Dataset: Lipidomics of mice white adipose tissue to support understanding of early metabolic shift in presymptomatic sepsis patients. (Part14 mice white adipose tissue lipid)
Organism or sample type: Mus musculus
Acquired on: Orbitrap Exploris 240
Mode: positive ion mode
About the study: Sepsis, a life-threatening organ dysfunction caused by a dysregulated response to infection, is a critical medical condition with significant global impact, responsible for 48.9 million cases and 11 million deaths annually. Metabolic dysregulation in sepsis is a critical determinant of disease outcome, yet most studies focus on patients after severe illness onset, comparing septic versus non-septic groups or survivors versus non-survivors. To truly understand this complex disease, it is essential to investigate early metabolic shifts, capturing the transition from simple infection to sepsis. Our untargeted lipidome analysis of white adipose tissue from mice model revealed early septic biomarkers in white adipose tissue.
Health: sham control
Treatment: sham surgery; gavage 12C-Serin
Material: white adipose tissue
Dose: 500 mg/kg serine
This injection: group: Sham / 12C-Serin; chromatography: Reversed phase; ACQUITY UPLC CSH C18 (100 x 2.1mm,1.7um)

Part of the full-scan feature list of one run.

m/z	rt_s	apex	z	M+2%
258.170	33	2.0e5	-	-
362.759	34	1.2e6	2	-
235.185	34	1.1e6	-	-
441.332	34	8.6e5	1	-
219.712	34	8.0e5	-	-
469.363	34	7.9e5	1	-
315.204	34	2.9e5	-	-
529.386	34	2.9e5	-	-
511.355	34	1.7e5	-	-
832.504	34	1.3e5	-	-
346.222	34	1.3e6	-	-
239.248	34	1.3e6	-	-
293.191	34	5.8e5	-	-
629.401	34	4.5e5	-	-
564.359	34	4.4e5	-	-
608.385	34	3.7e5	1	-
288.922	34	3.3e5	-	-
652.411	34	3.1e5	-	-
344.228	35	1.2e6	-	-
388.254	35	7.9e5	-	-
476.307	35	7.8e5	-	-
432.280	35	7.8e5	1	-
327.201	35	6.7e5	-	-
520.332	35	5.7e5	-	-
528.410	35	2.3e5	-	-
472.290	45	1.3e6	-	-
900.358	45	1.3e6	-	-
458.235	45	1.2e6	-	-
461.252	45	1.1e6	-	-
640.895	47	1.1e6	-	-
441.208	47	9.5e5	-	-
367.105	47	5.0e5	-	-
530.311	48	8.9e5	-	-
295.101	48	4.8e5	-	-
429.227	49	5.0e5	-	-
214.918	49	3.8e5	-	-
357.023	49	2.6e5	-	-
288.290	50	8.8e5	-	-
335.133	50	4.7e5	-	-
755.469	50	2.7e5	-	-
